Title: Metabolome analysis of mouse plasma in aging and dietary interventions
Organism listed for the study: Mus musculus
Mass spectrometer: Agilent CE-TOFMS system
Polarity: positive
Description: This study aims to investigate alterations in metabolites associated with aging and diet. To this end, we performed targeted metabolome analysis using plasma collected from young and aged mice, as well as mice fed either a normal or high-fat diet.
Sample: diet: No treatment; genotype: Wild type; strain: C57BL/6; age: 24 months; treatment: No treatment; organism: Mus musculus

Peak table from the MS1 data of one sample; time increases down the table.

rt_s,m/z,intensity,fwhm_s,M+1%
2056,65.897,1.0e4,9,-
2056,116.996,4.9e3,9,-
2056,66.973,3.3e3,5,-
2057,68.020,3.8e3,3,-
2057,67.162,3.5e3,9,-
2057,67.181,3.4e3,9,-
2058,55.037,1.1e4,5,-
2058,66.422,6.0e3,5,-
2059,65.958,9.6e3,7,-
2059,107.072,3.8e3,5,-
2059,147.041,3.4e3,345,-
2059,66.160,1.4e4,13,-
2060,425.220,6.4e3,5,-
2062,66.606,4.8e3,6,-
2063,84.962,2.7e3,11,-
2063,66.230,8.7e3,12,-
2064,93.052,3.0e3,25,-
2064,68.076,2.7e3,7,-
2065,425.213,6.5e3,20,-
2065,135.027,3.4e3,43,-
2065,182.038,2.8e3,6,-
2066,107.069,3.6e3,5,-
2067,69.000,5.1e3,10,-
2068,97.171,5.2e3,218,-
2069,66.493,5.4e3,9,-
2069,66.540,5.2e3,7,-
2069,162.991,4.6e3,39,-
2070,66.187,1.1e4,6,-
2070,153.035,6.8e3,6,-
2070,66.597,4.6e3,7,-
2070,83.149,2.8e3,34,-
2070,87.080,2.6e3,22,-
2071,84.962,2.9e3,21,-
2071,116.991,5.7e3,9,-
2072,65.864,1.1e4,4,-
2073,68.016,4.0e3,6,-
2073,66.028,8.9e3,13,-
2073,425.220,7.1e3,9,-
2075,66.324,6.9e3,3,-
2076,116.996,4.8e3,4,-
2077,107.073,4.0e3,14,-
2079,66.160,1.3e4,3,-
2080,66.277,7.5e3,5,-
2080,68.075,2.7e3,12,-
2081,68.996,5.2e3,9,-
2082,182.033,3.5e3,19,-
2083,66.181,1.3e4,9,-
2084,425.213,6.9e3,20,-
2084,93.050,3.1e3,18,-
2085,116.996,5.2e3,13,-
2086,107.069,3.6e3,7,-
2087,67.171,3.6e3,5,-
2087,66.879,3.6e3,6,-
2087,162.995,4.2e3,12,-
2087,135.023,3.5e3,9,-
2087,182.038,3.3e3,9,-
2091,65.771,1.3e4,7,-
2091,66.019,8.9e3,6,-
2091,64.980,2.6e3,7,-
2092,153.031,7.1e3,17,-
2093,65.808,1.2e4,7,-
2093,68.022,4.3e3,19,-
2093,67.209,3.0e3,3,-
2093,68.018,3.9e3,9,-
2095,66.230,9.8e3,7,-
2095,66.898,3.4e3,5,-
2095,66.160,1.4e4,10,-
2095,67.436,2.6e3,9,-
2096,55.037,1.0e4,15,-
2096,125.039,3.1e3,336,-
2096,182.033,3.0e3,25,-
2097,87.081,2.8e3,45,-
2098,64.017,3.2e3,71,-
2098,165.014,2.7e3,103,-
2099,107.073,3.6e3,5,-
2099,135.027,3.3e3,16,-
2100,68.998,5.3e3,23,-
2101,153.035,7.0e3,7,-
2101,84.963,3.0e3,5,-
2101,116.991,6.8e3,6,-
2101,162.991,5.2e3,8,-
2103,425.220,6.7e3,21,-
2103,66.540,5.0e3,6,-
2103,66.936,3.3e3,5,-
2103,67.021,3.2e3,17,-
2104,65.808,1.2e4,7,-
2104,67.162,3.7e3,9,-
2105,107.069,3.9e3,10,-
2105,66.860,3.7e3,4,-
2109,66.160,1.3e4,21,-
2109,68.019,3.9e3,6,-
2109,116.996,4.7e3,6,-
2110,66.418,5.7e3,5,-
2110,84.963,2.9e3,8,-
2111,66.314,6.9e3,6,-
2111,69.000,4.2e3,3,-
2112,83.150,3.0e3,23,-
2114,68.997,4.5e3,5,-
2116,195.134,5.7e3,19,-
2116,68.018,3.5e3,5,-
2117,116.991,4.5e3,8,-
2117,162.996,3.5e3,7,-
2119,153.032,6.2e3,6,-
2119,66.874,3.5e3,6,-
2119,177.018,2.9e3,23,-
2123,65.996,9.0e3,15,-
2123,66.389,6.0e3,10,-
2123,421.354,2.9e3,1917,-
2123,67.248,2.8e3,6,-
2123,55.037,1.0e4,7,-
2123,66.667,4.3e3,5,-
2124,66.992,3.1e3,4,-
2125,66.483,5.3e3,3,-
2125,83.149,2.8e3,22,-
2127,116.991,5.7e3,5,-
2127,153.035,6.6e3,7,-
2127,93.087,5.3e3,8,-
2127,162.996,4.9e3,7,-
2127,107.073,3.6e3,13,-
2127,84.962,3.2e3,11,-
2128,65.902,1.0e4,5,-
2128,64.019,2.8e3,16,-
2129,64.961,2.6e3,5,-
2131,425.213,6.5e3,13,-
2132,66.465,5.3e3,7,-
2133,64.017,3.2e3,27,-
2133,67.021,3.3e3,5,-
2133,297.239,2.9e3,5,-
2134,153.031,7.1e3,9,-
2134,68.998,5.5e3,29,-
2134,162.991,5.0e3,7,-
2135,457.353,2.8e3,3,-
2135,66.028,8.9e3,5,-
2136,107.069,3.7e3,12,-
2137,135.024,3.1e3,14,-
2137,93.092,4.7e3,59,-
2137,165.014,2.6e3,33,-
2139,66.160,1.3e4,9,-
2139,66.902,3.5e3,5,-
2140,116.996,5.2e3,14,-
2140,162.991,3.9e3,3,-
2142,68.019,3.9e3,17,-
2143,65.903,1.1e4,5,-
2144,66.230,8.2e3,4,-
2145,97.203,2.9e3,5,-
2146,162.991,4.3e3,13,-
2147,135.027,3.2e3,9,-
2148,66.479,5.4e3,5,-
2148,66.568,5.1e3,8,-
2148,147.041,3.1e3,70,-
2149,65.799,1.2e4,4,-
2149,66.808,4.0e3,5,-
2149,425.213,6.6e3,5,-
2149,68.997,4.9e3,4,-
2149,68.024,4.1e3,5,-
2149,66.888,3.5e3,7,-
2149,122.059,3.0e3,71,-
2150,67.021,3.2e3,7,-
2154,64.020,3.1e3,15,-
2155,135.023,3.1e3,5,-
2155,69.000,5.0e3,6,-
2155,83.149,2.7e3,21,-
2156,66.230,8.2e3,7,-
2157,66.988,3.1e3,6,-
2159,66.709,4.2e3,7,-
2160,66.319,6.7e3,7,-
2160,84.959,2.8e3,12,-
2161,162.991,5.3e3,30,-
2161,87.042,3.5e3,85,-
2161,135.027,3.5e3,30,-
2161,153.035,6.6e3,4,-
2161,66.465,5.4e3,5,-
2161,162.995,4.1e3,8,-
2163,66.314,7.1e3,9,-
2163,68.998,5.6e3,47,-
2163,67.021,3.5e3,7,-
2164,87.080,2.7e3,29,-
2165,66.024,8.8e3,7,-
2165,66.625,4.7e3,13,-
2166,67.290,2.8e3,5,-
2166,67.323,2.7e3,7,-
2166,197.229,2.6e3,23,-
2167,68.072,2.9e3,7,-
2168,55.037,1.1e4,23,-
2169,107.073,4.1e3,19,-
2171,425.219,7.3e3,31,-
2171,153.031,7.4e3,39,-
2173,66.181,1.3e4,5,-
2173,135.023,3.1e3,9,-
2174,297.245,2.7e3,9,-
2175,66.230,8.7e3,13,-
2177,107.069,3.6e3,7,-
2177,425.213,6.4e3,7,-
2177,297.239,3.0e3,11,-
2177,385.291,2.6e3,15,-
2179,65.968,9.5e3,5,-
2180,162.995,4.0e3,5,-
2181,64.017,3.3e3,47,-
2181,179.029,2.9e3,75,-
2182,84.961,2.9e3,58,-
2183,116.996,5.3e3,17,-
2183,66.747,4.1e3,9,-
2183,182.033,3.4e3,42,-
2183,65.869,1.1e4,7,-
2183,153.031,6.5e3,5,-
2183,66.912,3.5e3,5,-
2183,66.935,3.5e3,4,-
2185,65.930,1.0e4,7,-
2185,129.033,4.5e3,63,-
2187,135.028,3.0e3,13,-
2188,66.160,1.3e4,9,-
2188,153.035,6.2e3,5,-
2189,66.521,5.2e3,4,-
2191,67.137,4.5e3,5,-
2191,66.855,3.7e3,7,-
2191,66.898,3.5e3,4,-
2192,66.945,3.4e3,3,-
2194,66.465,5.6e3,5,-
2195,65.972,9.7e3,5,-
2195,179.037,2.9e3,6,-
2195,125.044,2.6e3,8,-
2196,67.304,2.8e3,6,-
2197,66.206,9.9e3,5,-
2197,169.045,3.7e3,7,-
2198,195.039,1.1e4,9,-
2198,177.011,1.0e4,9,-
2198,66.361,6.3e3,5,-
2198,163.020,4.5e3,8,-
2198,68.019,4.1e3,15,-
2199,161.031,7.1e3,5,-
2200,269.058,1.3e4,9,-
2201,112.028,1.0e4,27,-
2201,253.078,7.9e3,9,22
2201,179.074,5.7e3,8,-
2201,83.149,2.6e3,6,-
2202,66.343,6.4e3,6,-
2203,171.090,4.0e3,11,-
2203,644.012,8.9e3,21,18
2204,205.079,2.8e3,9,-
2205,196.591,1.4e4,28,-
2206,212.064,7.4e3,19,-
2206,166.042,4.1e3,21,-
2207,151.066,6.8e3,27,-
2207,151.095,5.3e3,131,-
2207,213.064,4.4e3,11,23
2207,171.096,2.8e3,15,-
2207,385.291,2.8e3,22,-
2208,229.069,1.4e4,42,11
2208,249.076,1.2e4,41,-
2208,66.230,7.6e3,13,-
2208,487.358,3.3e3,526,-
2209,167.036,3.5e3,8,-
2209,426.219,3.3e3,52,-
2209,457.352,3.2e3,219,33
2209,197.087,1.1e4,25,20
2210,65.790,1.2e4,5,-
2210,66.606,4.4e3,4,-
2210,297.245,3.9e3,9,-
2210,104.041,2.9e3,42,-
2211,425.219,1.3e4,69,-
2212,204.577,8.0e3,19,-
2212,166.548,3.9e3,21,-
2212,160.052,3.5e3,28,-
2212,205.072,3.3e3,24,-
2213,107.072,4.6e3,23,-
2213,213.070,3.5e3,8,-
2214,65.743,1.2e4,6,-
2214,211.567,2.9e3,13,-
2215,117.043,6.3e3,32,-
2215,174.536,5.4e3,19,-
2215,240.598,2.6e3,33,-
2216,93.673,4.3e3,4,-
2216,217.091,3.2e3,15,-
2216,284.101,2.9e3,7,-
2217,207.084,1.4e4,20,-
2217,66.969,2.8e3,5,-
2217,67.025,2.8e3,4,-
2217,112.064,2.8e3,7,-
2217,107.069,5.0e3,5,-
2217,239.081,3.2e3,11,-
2217,149.048,2.7e3,7,-
2218,163.132,6.0e3,22,-
2218,213.079,3.1e3,11,-
2219,126.080,7.4e3,21,-
2219,292.100,4.6e3,23,-
2219,159.055,1.3e4,23,-
2219,248.086,7.2e3,29,-
2219,193.090,4.5e3,25,-
2219,371.112,3.8e3,19,-
2219,134.080,3.1e3,10,-
2219,123.067,2.8e3,24,-
2220,194.072,8.0e3,32,32
2220,246.073,6.4e3,23,-
2220,103.039,6.4e3,22,-
2220,67.181,2.7e3,6,-
2221,93.349,1.2e4,15,-
2221,288.077,6.3e3,17,-
2221,115.285,6.0e3,5,-
2221,185.385,3.2e3,22,-
2221,217.072,2.7e3,17,-
2221,149.118,1.3e4,21,-
2221,190.078,5.1e3,23,-
2221,289.093,3.2e3,17,-
2221,135.069,3.2e3,13,-
2222,283.092,6.3e3,15,-
2222,93.661,5.2e3,5,-
2222,202.569,3.7e3,17,-
2222,321.090,3.2e3,3,-
2223,240.098,8.0e3,29,-
2223,66.324,6.0e3,3,-
2223,66.766,3.2e3,5,-
2224,284.093,3.2e3,12,-
2225,68.020,3.4e3,9,-
2225,325.113,1.1e4,19,17
2225,284.102,3.4e3,9,-
2227,127.039,1.3e4,23,-
2227,163.063,8.1e3,21,-
2227,209.560,6.9e3,21,-
2227,197.080,6.7e3,9,-
2227,380.112,4.6e3,17,-
2227,290.079,3.9e3,21,-
2227,372.120,3.3e3,18,39
2227,352.590,3.2e3,17,-
2227,321.082,2.9e3,7,-
2227,336.105,2.8e3,23,-
2228,255.108,1.3e4,27,16
2228,295.103,7.5e3,27,-
2228,201.569,5.2e3,23,-
2228,317.086,3.7e3,24,-
2228,67.021,2.8e3,7,-
2229,282.091,4.0e3,17,51
2229,66.804,3.4e3,3,-
2229,66.936,3.1e3,5,-
2230,66.954,2.9e3,7,-
2231,218.048,1.0e4,18,-
2231,55.035,6.6e3,22,-
2231,238.083,4.5e3,24,-
2231,97.032,3.7e3,17,-
2231,398.113,4.6e3,17,-
2232,198.098,7.7e3,24,-
2232,443.335,5.0e3,1614,-
2233,413.323,4.4e3,684,-
2233,97.036,3.1e3,5,-
2234,289.262,2.6e3,20,-
2235,65.696,1.4e4,4,-
2235,288.254,9.2e3,418,-
2235,297.245,4.8e3,13,22
2236,310.237,5.1e3,47,-
2236,68.017,3.8e3,18,-
2236,169.042,3.2e3,18,-
2237,66.582,4.4e3,3,-
2237,355.281,7.8e3,900,-
2238,311.254,8.5e3,71,20
2238,66.959,3.2e3,3,-
2238,204.582,3.2e3,6,-
2239,325.271,6.4e3,57,22
2239,67.238,3.0e3,10,-
2240,66.898,3.3e3,7,-
2241,66.324,6.7e3,6,-
2241,87.081,2.8e3,6,-
2241,67.342,2.6e3,5,-
2241,269.058,6.7e3,9,-
2241,66.460,5.6e3,7,-
2241,253.078,5.2e3,13,28
2241,67.025,3.2e3,6,-
2243,55.037,1.1e4,18,-
2243,251.110,2.6e3,7,-
2243,66.230,8.2e3,7,-
2245,87.043,8.3e3,14,-
2245,66.663,4.2e3,6,-
2245,87.076,3.3e3,11,-
2245,163.019,3.6e3,10,-
2246,151.056,7.8e3,5,-
2246,105.055,5.3e3,13,-
2247,66.389,6.1e3,4,-
2248,65.752,1.4e4,6,-
2248,66.160,1.4e4,13,-
2248,94.061,3.1e3,7,-
2249,67.276,2.6e3,9,-
2250,195.031,6.0e3,23,-
2250,83.149,2.8e3,15,-
2251,162.991,3.1e3,8,-
2252,66.973,3.2e3,6,-
2254,65.996,8.9e3,3,-
2254,66.432,6.2e3,6,-
2255,65.846,1.1e4,4,-
2255,151.045,1.4e4,36,17
2255,177.011,1.1e4,16,-
2255,153.007,7.6e3,11,-
2255,165.063,6.3e3,36,-
2255,153.031,6.3e3,7,-
2255,219.054,6.0e3,29,-
2255,84.962,4.7e3,5,-
2256,134.997,5.9e3,33,-
2256,153.035,5.8e3,28,-
2257,66.917,3.5e3,5,-
2257,66.766,4.0e3,5,-
2259,151.095,4.5e3,31,-
2259,135.027,3.0e3,33,-
2261,65.776,1.4e4,5,-
